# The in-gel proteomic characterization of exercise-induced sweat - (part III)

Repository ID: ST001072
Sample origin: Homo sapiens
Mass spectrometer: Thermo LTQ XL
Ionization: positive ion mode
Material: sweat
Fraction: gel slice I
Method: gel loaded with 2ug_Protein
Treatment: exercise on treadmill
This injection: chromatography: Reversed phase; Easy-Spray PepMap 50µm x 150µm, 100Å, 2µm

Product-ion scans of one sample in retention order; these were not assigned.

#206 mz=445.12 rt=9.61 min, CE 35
strong (>30%): 429.12
medium (5-30%): 341.14 426.94
weak (<5%): 308.96 331.12 351.06 358.24 371.93 444.81

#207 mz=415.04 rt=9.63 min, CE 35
strong (>30%): 326.97
medium (5-30%): 344.82 396.97
weak (<5%): 301.04 321.20 344.08 397.93 399.18

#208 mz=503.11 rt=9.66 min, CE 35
strong (>30%): 281.07
medium (5-30%): 221.19 298.87 341.19 389.07 408.79 415.19 484.98
weak (<5%): 249.06 265.09 297.97 358.59 407.00 486.10

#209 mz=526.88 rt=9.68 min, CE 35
strong (>30%): 432.94
medium (5-30%): 413.16 432.28 508.95
weak (<5%): 338.99 394.82 412.07 429.57 431.25 451.22 454.06 491.20 507.90 527.14

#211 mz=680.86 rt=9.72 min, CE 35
strong (>30%): 586.88
medium (5-30%): 545.05 566.06 567.05 662.10 662.97
weak (<5%): 431.19 492.58 493.21 544.05 582.18 583.41 660.10 681.23

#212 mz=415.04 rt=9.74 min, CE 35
strong (>30%): 327.07
medium (5-30%): 344.72 396.89
weak (<5%): 301.07 321.08 399.04

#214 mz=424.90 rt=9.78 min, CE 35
strong (>30%): 158.96 330.98
medium (5-30%): 310.92 406.03 407.03
weak (<5%): 212.11 251.21 254.40 309.52 349.92 352.08 352.90 365.30 388.37

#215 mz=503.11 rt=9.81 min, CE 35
strong (>30%): 281.05
medium (5-30%): 221.02 298.73 341.07 415.11 485.01
weak (<5%): 265.10 298.06 327.02 358.27 388.79 409.06 431.11 502.87

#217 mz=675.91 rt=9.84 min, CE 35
strong (>30%): 544.96 561.16 561.79 658.79
medium (5-30%): 562.82 578.86 579.88 580.92 582.03 586.05 598.02 656.70 657.64
weak (<5%): 542.70

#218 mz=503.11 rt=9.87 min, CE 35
strong (>30%): 281.09
medium (5-30%): 221.06 298.33 341.09 389.01 415.16 484.89
weak (<5%): 248.92 264.99 299.03 327.06 358.08 408.84 457.01

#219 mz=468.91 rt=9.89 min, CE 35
strong (>30%): 450.96
medium (5-30%): 333.13 355.19 375.14 468.91
weak (<5%): 332.01 337.25 354.04 357.02 374.23 380.14 426.73 451.94

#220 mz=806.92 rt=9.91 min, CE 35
strong (>30%): 692.72 712.74 730.93 788.76
medium (5-30%): 538.90 557.05 578.51 579.27 606.82 670.61 675.84 693.57 710.83 762.03

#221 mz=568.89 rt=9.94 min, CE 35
strong (>30%): 454.92
medium (5-30%): 432.34 454.24 472.10 472.95 473.90 475.05 549.65 550.41 551.06 551.82
weak (<5%): 360.92 453.06 480.13

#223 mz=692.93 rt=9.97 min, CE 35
strong (>30%): 675.51
medium (5-30%): 556.85 578.29 579.08 599.03 658.75 674.11 693.00
weak (<5%): 561.44 582.58 594.42 604.43 656.93 676.35

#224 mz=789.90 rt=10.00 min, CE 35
strong (>30%): 653.30 675.21 676.13 771.46
medium (5-30%): 517.08 537.23 563.04 657.63 691.01 694.37 719.01 743.78 753.38 773.00

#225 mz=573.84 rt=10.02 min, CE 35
strong (>30%): 458.93 479.05 555.92
medium (5-30%): 272.99 437.06 460.02 478.03 480.07 531.16 555.11
weak (<5%): 421.13 443.15 550.05 556.63

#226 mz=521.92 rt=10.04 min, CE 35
strong (>30%): 281.05 426.92 503.20 504.11 504.90
medium (5-30%): 282.04 283.19 385.61 407.08 408.17 427.85 506.10 509.47 521.77

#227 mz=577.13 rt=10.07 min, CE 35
strong (>30%): 221.11 281.16 355.19 415.10 463.00 483.13 489.29 558.82 559.79
medium (5-30%): 267.07 298.86 400.99 440.95 541.25

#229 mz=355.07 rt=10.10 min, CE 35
strong (>30%): 266.97
medium (5-30%): 284.91
weak (<5%): 269.01 337.10 339.09

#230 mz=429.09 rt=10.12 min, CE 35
strong (>30%): 341.07
medium (5-30%): 293.08 315.08 318.92 335.10 358.54
weak (<5%): 208.98 333.04 334.50 357.50 410.99

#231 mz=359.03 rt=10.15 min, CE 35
strong (>30%): 270.02 341.04
medium (5-30%): 268.09 269.10 271.11 287.15 327.09 342.19
weak (<5%): 264.98 267.08 286.25 288.08 288.97 343.19

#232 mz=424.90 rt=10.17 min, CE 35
strong (>30%): 158.96 406.95
medium (5-30%): 310.11 311.12 330.50 331.17 348.90 405.86
weak (<5%): 277.76 324.50 327.04 345.24 362.96 408.06

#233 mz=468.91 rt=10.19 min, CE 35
strong (>30%): 451.01
medium (5-30%): 355.00 375.04 468.87
weak (<5%): 333.08 373.03 374.00 377.00 422.48 426.89 428.06 452.02

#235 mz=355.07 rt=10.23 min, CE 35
strong (>30%): 267.09
medium (5-30%): 285.12
weak (<5%): 268.98 284.45 339.05

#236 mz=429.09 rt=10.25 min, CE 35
strong (>30%): 341.06
medium (5-30%): 293.02 315.21 318.86 334.96 358.23 358.97
weak (<5%): 208.91 357.27 410.97

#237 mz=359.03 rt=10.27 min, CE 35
strong (>30%): 270.04 341.03
medium (5-30%): 268.05 269.07 271.15 288.03 327.08 342.97 358.91
weak (<5%): 244.98 264.99 267.04 287.01 342.06

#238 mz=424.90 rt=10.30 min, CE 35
strong (>30%): 158.92 331.10 406.96
medium (5-30%): 309.96 311.13 330.05 406.17 408.12 425.10
weak (<5%): 293.53 328.76 334.17 364.32 396.92

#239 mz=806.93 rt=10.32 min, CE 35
strong (>30%): 579.28 691.84 692.74 710.40 712.74 788.45 789.65
medium (5-30%): 535.36 551.98 581.16 674.82 687.79 713.35 729.79

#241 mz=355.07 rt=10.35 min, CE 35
strong (>30%): 267.00
medium (5-30%): 284.90
weak (<5%): 269.09 337.05 339.11

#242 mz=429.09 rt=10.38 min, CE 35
strong (>30%): 341.10
medium (5-30%): 293.03 315.00 319.00 334.83 358.71
weak (<5%): 208.89 333.09 357.70 411.10

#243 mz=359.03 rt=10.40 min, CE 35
strong (>30%): 269.99 340.99
medium (5-30%): 268.10 269.04 271.00 288.03 327.06
weak (<5%): 265.02 286.05 287.14 289.04 341.71 342.64 358.80

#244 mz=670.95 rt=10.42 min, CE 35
strong (>30%): 539.94 556.30 557.18 576.18 577.15 652.80
medium (5-30%): 402.24 432.20 484.65 489.30 535.13 559.08 645.68 653.60

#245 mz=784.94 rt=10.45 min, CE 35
strong (>30%): 622.37 652.41 669.97 671.01 688.01 688.68 690.80 721.05 750.26 766.00 766.91
medium (5-30%): 627.67 708.70 757.41

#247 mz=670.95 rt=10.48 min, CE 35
strong (>30%): 534.94 539.93 556.18 556.99 652.53
medium (5-30%): 228.35 429.43 577.05 594.88 627.24 635.59 650.98 653.25 654.02

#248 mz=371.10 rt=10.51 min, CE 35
strong (>30%): 355.09
medium (5-30%): 352.96
weak (<5%): 129.04 147.00 258.93 267.07 277.08 281.11 282.15 283.14

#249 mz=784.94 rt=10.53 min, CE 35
strong (>30%): 669.84 671.11 691.11 739.11 740.15 765.94 767.12 767.98
medium (5-30%): 579.78 648.76 653.27 690.13 758.64 784.69

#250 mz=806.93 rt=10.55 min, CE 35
strong (>30%): 671.24 692.29 693.12 712.84 789.01
medium (5-30%): 514.18 584.25 690.74 710.44 729.77 772.46 773.36 788.18 790.05

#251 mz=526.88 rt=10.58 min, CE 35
strong (>30%): 433.00
medium (5-30%): 413.16 507.88 509.01
weak (<5%): 338.98 341.00 352.21 391.30 412.26 430.52 431.90 450.84 454.00 526.74

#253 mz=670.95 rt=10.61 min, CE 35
strong (>30%): 540.00 556.06 557.00 577.04 652.99
medium (5-30%): 522.76 538.87 574.75 576.13 582.10 631.82 637.34 648.74 653.98

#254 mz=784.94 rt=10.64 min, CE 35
strong (>30%): 670.91 690.30 767.19
medium (5-30%): 535.37 582.10 605.15 615.04 691.04 697.25 723.96 754.43 766.17 767.97 784.80

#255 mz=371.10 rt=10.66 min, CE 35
strong (>30%): 355.03
medium (5-30%): 353.06
weak (<5%): 129.02 147.01 259.01 277.13 281.16 282.14 283.04 370.96

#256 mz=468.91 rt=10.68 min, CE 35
strong (>30%): 450.91
medium (5-30%): 355.11 375.01 468.71
weak (<5%): 280.92 333.05 353.98 374.27 392.82 427.00 444.44 449.06 451.87

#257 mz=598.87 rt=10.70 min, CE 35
strong (>30%): 483.92 485.04 505.11 580.34 581.03 581.80
medium (5-30%): 370.10 462.98 466.87 504.25 509.43 522.78 526.92 599.19

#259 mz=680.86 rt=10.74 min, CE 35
strong (>30%): 586.87
medium (5-30%): 492.90 544.90 566.64 567.27 585.93 662.71
weak (<5%): 336.83 553.76 565.79 584.29 603.39 604.61 639.08

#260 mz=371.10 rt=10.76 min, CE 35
strong (>30%): 355.13
medium (5-30%): 352.93
weak (<5%): 129.07 146.95 258.97 276.91 281.01 282.10 283.06

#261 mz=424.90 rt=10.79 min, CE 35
strong (>30%): 159.00 330.99 406.97
medium (5-30%): 310.95 348.91 406.13
weak (<5%): 292.57 310.05 329.95 337.00 364.96 382.90 405.18 424.79

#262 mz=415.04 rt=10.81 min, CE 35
strong (>30%): 326.95
medium (5-30%): 344.74
weak (<5%): 321.10 344.07 396.43 397.12 399.05

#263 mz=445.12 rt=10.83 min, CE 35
strong (>30%): 429.03
medium (5-30%): 330.98 341.20 426.92
weak (<5%): 158.96 309.09 350.58 351.25 358.18 372.01 444.96

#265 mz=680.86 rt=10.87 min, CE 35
strong (>30%): 586.93
medium (5-30%): 492.97 545.11 566.93 662.06 663.04
weak (<5%): 414.21 431.16 543.99 566.17 584.63 605.02 659.83 663.90

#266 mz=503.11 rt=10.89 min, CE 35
strong (>30%): 281.15 415.07
medium (5-30%): 221.07 298.35 299.03 341.15 408.83 484.97
weak (<5%): 265.15 326.98 358.30 389.01 426.71 502.88

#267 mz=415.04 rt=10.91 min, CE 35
strong (>30%): 327.02
medium (5-30%): 344.91 396.91
weak (<5%): 320.87 344.29 399.22

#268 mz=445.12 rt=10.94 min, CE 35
strong (>30%): 429.21
medium (5-30%): 341.02 351.00 426.90
weak (<5%): 293.19 309.22 331.04 348.84 372.05 428.00 444.84

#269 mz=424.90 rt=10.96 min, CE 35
strong (>30%): 159.02 406.95
medium (5-30%): 311.13 330.37 331.17 348.95 405.89
weak (<5%): 293.27 310.05 315.11 337.29 368.20 405.17 424.84

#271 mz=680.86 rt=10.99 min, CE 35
strong (>30%): 587.00
medium (5-30%): 493.05 663.06
weak (<5%): 337.08 431.21 543.93 545.10 565.72 567.15 585.38 604.82 645.04 660.11 662.03

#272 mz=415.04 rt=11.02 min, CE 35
strong (>30%): 326.96
medium (5-30%): 344.68
weak (<5%): 301.13 321.04 397.02 399.08

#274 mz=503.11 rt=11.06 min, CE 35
strong (>30%): 281.16
medium (5-30%): 221.12 298.82 341.07 415.04 484.98
weak (<5%): 265.12 298.00 327.19 389.10 408.34 409.02 484.35 502.82

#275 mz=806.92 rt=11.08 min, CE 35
strong (>30%): 692.43 693.25 712.95
medium (5-30%): 579.89 599.08 671.11 675.37 710.83 711.94 730.81 770.92 788.36 789.24 790.06

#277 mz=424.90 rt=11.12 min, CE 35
strong (>30%): 159.02 330.83
medium (5-30%): 310.93 405.94 406.83 407.92
weak (<5%): 233.09 298.94 306.18 329.34 348.38 348.98 388.96 425.04

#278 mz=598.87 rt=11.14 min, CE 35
strong (>30%): 483.90 485.05 505.04 580.99
medium (5-30%): 333.06 462.91 564.41 579.28 580.01 582.03 589.41 598.57 599.26
weak (<5%): 391.62

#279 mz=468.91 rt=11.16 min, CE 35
strong (>30%): 451.00
medium (5-30%): 333.01 355.16 375.16 426.93 450.27 468.82
weak (<5%): 232.97 293.08 372.99 374.22 423.58 445.93 451.93

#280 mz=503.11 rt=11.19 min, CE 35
strong (>30%): 281.05
medium (5-30%): 221.02 298.81 341.08 389.01 415.12 485.19
weak (<5%): 265.08 297.99 327.07 408.97 426.92 484.47 502.78

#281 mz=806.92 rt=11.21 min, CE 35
strong (>30%): 692.95 713.01 788.90
medium (5-30%): 499.90 597.63 619.68 620.38 666.66 670.79 694.86 710.75 732.87 780.95 790.08

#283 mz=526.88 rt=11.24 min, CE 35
strong (>30%): 432.95
medium (5-30%): 413.06 509.01
weak (<5%): 338.88 412.05 449.60 507.90

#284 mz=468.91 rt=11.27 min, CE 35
strong (>30%): 450.97
medium (5-30%): 332.88 354.87 374.55 375.20 426.84 451.99 468.75
weak (<5%): 158.92 303.06 356.92 372.95 427.94 449.27

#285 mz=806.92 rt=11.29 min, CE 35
strong (>30%): 691.83 693.03 712.77 789.00
medium (5-30%): 496.34 514.58 549.09 618.14 670.31 695.87 730.61 751.84 770.17 790.11

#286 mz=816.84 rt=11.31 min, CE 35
strong (>30%): 680.93 702.87 722.96 740.75
medium (5-30%): 429.05 431.14 628.99 646.50 647.11 702.04 720.93 722.00 740.04 798.74

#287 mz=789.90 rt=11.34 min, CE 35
strong (>30%): 675.49 695.65 771.84
medium (5-30%): 439.52 499.16 520.99 560.88 652.97 653.91 657.50 676.16 693.65 767.21 772.67

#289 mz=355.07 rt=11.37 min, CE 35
strong (>30%): 267.04
medium (5-30%): 284.96
weak (<5%): 269.05 337.04 339.13

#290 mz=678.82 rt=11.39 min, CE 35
strong (>30%): 586.87
medium (5-30%): 492.99 566.95 586.24 662.94
weak (<5%): 336.94 430.89 544.47 545.16 566.00 584.93 604.57 660.00 661.85

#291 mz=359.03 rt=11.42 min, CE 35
strong (>30%): 270.06 341.08
medium (5-30%): 268.12 269.10 271.00 288.01 327.11
weak (<5%): 264.92 267.22 286.12 287.00 342.11 343.01 359.01

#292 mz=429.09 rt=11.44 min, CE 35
strong (>30%): 341.14
medium (5-30%): 293.10 315.02 334.89 358.29
weak (<5%): 209.04 319.08 358.99 410.98

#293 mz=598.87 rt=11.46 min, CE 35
strong (>30%): 483.98 505.03 580.32 580.98
medium (5-30%): 438.95 462.19 466.84 483.30 485.02 504.10 555.03 574.78 581.68 598.88

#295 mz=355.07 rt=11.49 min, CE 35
strong (>30%): 267.02
medium (5-30%): 284.94
weak (<5%): 269.03 337.13 339.08

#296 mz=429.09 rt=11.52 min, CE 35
strong (>30%): 341.07
medium (5-30%): 293.11 315.11 334.98 358.69
weak (<5%): 208.99 319.04 353.07 357.11 357.93 411.02

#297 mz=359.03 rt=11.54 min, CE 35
strong (>30%): 270.05 341.02
medium (5-30%): 267.99 269.07 271.13 327.05
weak (<5%): 265.09 286.79 287.99 288.97 342.15 343.09 344.64 359.01

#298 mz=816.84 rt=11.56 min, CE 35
strong (>30%): 680.88 703.03 722.87 740.58
medium (5-30%): 428.99 628.82 646.80 679.85 701.24 702.17 720.79 722.02 798.14 798.91

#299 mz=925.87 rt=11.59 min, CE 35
strong (>30%): 811.17 811.91 908.09
medium (5-30%): 517.20 620.85 695.44 754.28 789.59 813.06 823.53 828.34 831.18 907.16 909.03

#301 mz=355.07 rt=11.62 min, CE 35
strong (>30%): 267.04
medium (5-30%): 284.88
weak (<5%): 269.14 337.00 339.17

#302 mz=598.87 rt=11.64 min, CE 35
strong (>30%): 484.99 505.05 581.01
medium (5-30%): 332.82 462.12 484.01 501.41 504.08 563.25 579.91 581.90 598.66
weak (<5%): 463.25 466.86

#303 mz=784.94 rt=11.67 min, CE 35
strong (>30%): 669.83 671.03 690.86 766.92
medium (5-30%): 648.72 649.32 669.14 688.76 689.81 708.81 740.76 765.02 766.06 784.86

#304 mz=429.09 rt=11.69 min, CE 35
strong (>30%): 341.04
medium (5-30%): 293.12 334.96 358.78 411.01
weak (<5%): 208.97 315.08 318.92 332.97 358.07

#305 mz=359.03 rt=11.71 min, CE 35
strong (>30%): 270.09 341.13
medium (5-30%): 267.93 269.12 271.05 326.96 342.12
weak (<5%): 264.90 266.62 286.18 287.02 287.95 343.00 359.02

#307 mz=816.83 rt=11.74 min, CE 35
strong (>30%): 681.02 702.94 723.03 740.67
medium (5-30%): 428.93 629.01 646.65 680.11 701.91 719.46 720.78 722.27 798.18 799.11

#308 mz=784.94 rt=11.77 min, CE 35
strong (>30%): 649.03 669.93 670.88 690.89 765.88 766.86
medium (5-30%): 596.99 673.00 689.90 708.77 748.57 767.83 776.48 784.78

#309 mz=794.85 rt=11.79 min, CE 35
strong (>30%): 660.86 682.86 778.82
medium (5-30%): 294.94 524.97 660.20 664.86 682.08 700.69 702.84 760.73
weak (<5%): 589.03 701.72 720.68

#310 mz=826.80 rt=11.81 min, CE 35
strong (>30%): 714.96 810.84
medium (5-30%): 678.97 691.97 693.07 697.43 713.89 732.49 733.81 734.95 809.93 811.96
weak (<5%): 708.82 752.87

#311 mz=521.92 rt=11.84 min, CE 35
strong (>30%): 427.04 502.83 503.89 504.92
medium (5-30%): 281.05 282.03 283.02 384.94 407.17 408.00 428.08 445.64 522.05
weak (<5%): 386.09

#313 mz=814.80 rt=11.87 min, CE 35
strong (>30%): 680.86 702.90 722.49 723.09 740.77 798.87
medium (5-30%): 429.09 430.96 545.07 628.81 679.95 701.72 720.05 720.87

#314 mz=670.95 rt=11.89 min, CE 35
strong (>30%): 556.95 576.84 652.90
medium (5-30%): 399.11 482.89 534.71 555.93 558.76 574.93 594.93 598.85 651.80 653.75
weak (<5%): 582.33

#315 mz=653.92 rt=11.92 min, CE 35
strong (>30%): 539.16 540.07 559.06 559.94 635.39 636.05 636.90
medium (5-30%): 357.01 516.86 517.84 537.73 556.75 599.97 653.96

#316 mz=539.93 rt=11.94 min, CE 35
strong (>30%): 522.69
medium (5-30%): 445.12 445.91
weak (<5%): 425.03 425.95 429.05 463.32 521.09 539.73
